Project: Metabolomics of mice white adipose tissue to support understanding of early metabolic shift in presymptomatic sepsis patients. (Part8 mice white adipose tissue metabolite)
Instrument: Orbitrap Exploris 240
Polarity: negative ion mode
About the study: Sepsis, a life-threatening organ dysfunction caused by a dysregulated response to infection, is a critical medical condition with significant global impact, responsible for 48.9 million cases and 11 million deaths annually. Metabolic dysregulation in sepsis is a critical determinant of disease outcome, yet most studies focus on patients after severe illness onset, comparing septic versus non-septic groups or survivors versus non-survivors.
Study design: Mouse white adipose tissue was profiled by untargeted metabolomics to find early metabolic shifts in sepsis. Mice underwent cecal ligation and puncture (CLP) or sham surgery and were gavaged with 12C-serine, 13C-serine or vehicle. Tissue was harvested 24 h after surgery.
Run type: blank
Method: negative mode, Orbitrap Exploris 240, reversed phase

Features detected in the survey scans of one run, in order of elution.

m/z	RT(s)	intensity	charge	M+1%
511.793	338	1.1e5	1	24
199.899	339	1.1e5	-	-
226.900	339	6.3e4	-	-
500.784	339	3.9e4	-	-
169.907	339	3.8e4	-	-
342.824	340	2.5e4	-	-
165.844	341	9.9e4	-	-
189.870	341	9.2e4	-	-
317.973	341	3.3e4	-	-
155.909	341	3.3e4	-	-
255.822	342	8.5e4	-	-
257.819	342	7.1e4	-	-
298.835	342	4.5e4	-	-
163.941	344	8.1e4	-	-
466.793	344	3.6e4	-	-
321.872	344	3.0e4	-	-
495.791	344	2.5e4	-	-
657.717	345	3.9e4	-	-
220.909	345	3.4e4	-	-
179.842	347	2.9e4	-	-
232.859	349	3.6e4	-	-
332.796	349	2.6e4	-	-
213.873	349	1.1e5	-	-
199.805	349	5.2e4	-	-
259.816	349	2.6e4	-	-
215.905	349	2.5e4	-	-
275.880	350	6.4e4	-	-
223.840	350	4.1e4	-	-
218.868	350	2.9e4	-	-
220.845	350	2.5e4	-	-
87.009	351	2.9e4	-	-
181.907	351	2.8e4	-	-
157.863	352	4.0e4	-	-
121.904	352	3.6e4	-	-
216.870	354	3.8e4	-	-
227.901	354	3.3e4	-	-
158.939	354	3.2e4	-	-
667.705	354	2.7e4	-	-
277.877	354	2.6e4	-	-
455.787	357	3.6e4	-	-
408.789	357	3.7e4	-	-
252.830	357	3.7e4	-	-
262.858	357	3.1e4	-	-
646.687	357	2.7e4	-	-
223.902	358	1.1e5	-	-
656.715	358	9.6e4	-	-
453.786	358	7.6e4	-	-
98.907	358	5.2e4	-	-
611.718	358	4.5e4	-	-
556.719	360	4.4e4	-	-
294.869	360	2.8e4	-	-
227.879	361	3.1e4	-	-
246.965	364	4.4e4	-	-
599.717	364	3.0e4	-	-
353.849	364	2.5e4	-	-
483.793	364	2.5e4	-	-
242.887	364	8.5e4	-	-
673.705	364	2.6e4	-	-
257.857	364	2.5e4	-	-
511.745	364	2.5e4	-	-
283.856	365	8.3e4	-	-
237.931	365	2.9e4	-	-
308.864	366	6.9e4	-	-
285.909	366	4.7e4	-	-
394.817	366	3.1e4	-	-
263.866	367	3.9e4	-	-
346.047	367	2.9e4	-	-
100.953	367	2.8e4	-	-
212.882	368	3.8e4	-	-
171.012	368	3.0e4	-	-
488.779	368	2.5e4	-	-
346.864	368	2.5e4	-	-
316.801	369	9.2e4	-	-
222.985	370	3.1e4	-	-
267.848	371	5.2e4	-	-
243.033	371	5.2e4	-	-
191.855	371	2.6e4	-	-
172.830	372	8.9e4	-	-
265.851	372	7.4e4	-	-
145.051	372	3.0e4	-	-
155.897	373	4.5e4	-	-
168.875	373	2.7e4	-	-
340.836	375	3.7e4	-	-
101.934	376	8.5e4	-	-
195.855	376	3.5e4	-	-
147.947	376	3.2e4	-	-
305.861	376	3.1e4	-	-
212.911	376	2.7e4	-	-
234.856	376	2.6e4	-	-
295.881	378	5.3e4	-	-
282.989	378	5.6e4	-	-
302.913	378	5.0e4	-	-
324.920	378	3.3e4	-	-
299.825	381	3.2e4	-	-
178.865	381	2.6e4	-	-
158.847	382	4.0e4	-	-
165.019	383	4.8e4	-	-
242.852	383	5.6e4	-	-
281.863	383	2.5e4	-	-
187.842	384	2.5e4	-	-
232.840	385	3.1e4	-	-
437.814	385	2.7e4	-	-
134.895	387	9.5e4	-	-
115.921	387	9.4e4	-	-
163.897	387	9.3e4	-	-
122.894	387	8.7e4	-	-
285.853	387	7.1e4	-	-
121.905	387	6.4e4	-	-
99.926	387	6.4e4	-	-
171.879	387	5.0e4	-	-
210.879	387	4.8e4	-	-
203.844	387	4.7e4	-	-
220.814	387	4.0e4	-	-
271.874	387	3.4e4	-	-
127.942	387	3.3e4	-	-
147.947	387	3.3e4	-	-
174.926	387	3.2e4	-	-
199.851	387	3.2e4	-	-
212.921	387	3.1e4	-	-
244.884	387	3.0e4	-	-
211.831	387	2.9e4	-	-
228.897	387	2.7e4	-	-
224.909	388	3.2e4	-	-
353.849	388	3.0e4	-	-
124.891	388	2.7e4	-	-
184.878	388	2.6e4	-	-
213.964	388	1.0e5	-	-
305.952	389	2.5e4	-	-
269.975	390	6.1e4	-	-
185.884	390	4.7e4	-	-
252.881	390	2.8e4	-	-
302.874	390	2.7e4	-	-
174.865	390	4.3e4	-	-
271.166	391	5.5e4	-	-
195.904	392	4.2e4	-	-
216.871	393	3.2e4	-	-
197.852	393	2.5e4	-	-
159.878	394	2.5e4	-	-
93.909	395	3.3e4	-	-
124.886	395	2.8e4	-	-
168.875	395	2.7e4	-	-
176.906	395	2.5e4	-	-
210.884	396	5.2e4	-	-
303.926	396	4.2e4	-	-
269.838	396	3.3e4	-	-
180.862	396	2.6e4	-	-
133.907	397	1.2e5	-	-
185.875	397	7.9e4	-	-
205.883	397	4.0e4	-	-
222.902	397	3.1e4	-	-
212.911	397	3.0e4	-	-
145.881	397	2.5e4	-	-
191.860	398	5.1e4	-	-
176.979	398	3.9e4	-	-
273.882	398	2.6e4	-	-
193.839	399	4.8e4	-	-
191.843	399	3.8e4	-	-
204.974	399	2.5e4	-	-
217.871	399	2.5e4	-	-
102.934	400	5.0e4	-	-
159.066	400	5.0e4	-	-
269.877	401	5.0e4	-	-
184.856	401	4.1e4	-	-
88.933	401	2.6e4	-	-
230.843	401	1.1e5	-	-
235.858	401	9.9e4	-	-
216.864	401	4.9e4	-	-
173.876	401	3.2e4	-	-
218.817	401	2.9e4	-	-
274.960	402	3.1e4	-	-
240.855	403	5.9e4	-	-
410.812	403	2.5e4	-	-
199.887	403	5.0e4	-	-
237.855	403	2.7e4	-	-
331.906	404	1.1e5	-	-
102.934	404	5.4e4	-	-
180.879	404	3.5e4	-	-
341.935	405	8.5e4	-	-
225.008	405	5.8e4	-	-
136.984	405	3.4e4	-	-
333.903	405	3.4e4	-	-
87.925	405	2.7e4	-	-
178.865	405	2.6e4	-	-
121.029	405	9.1e4	-	-
159.869	405	6.0e4	-	-
214.880	405	4.1e4	-	-
207.012	406	6.3e4	-	-
219.951	407	4.6e4	-	-
228.908	407	4.3e4	-	-
165.894	407	2.8e4	-	-
186.853	407	2.6e4	-	-
154.974	407	5.0e4	-	-
218.868	407	3.2e4	-	-
161.894	408	4.0e4	-	-
261.865	408	3.1e4	-	-
679.705	408	2.6e4	-	-
522.776	408	2.5e4	-	-
174.926	408	2.5e4	-	-
279.866	409	3.8e4	-	-
176.906	409	3.0e4	-	-
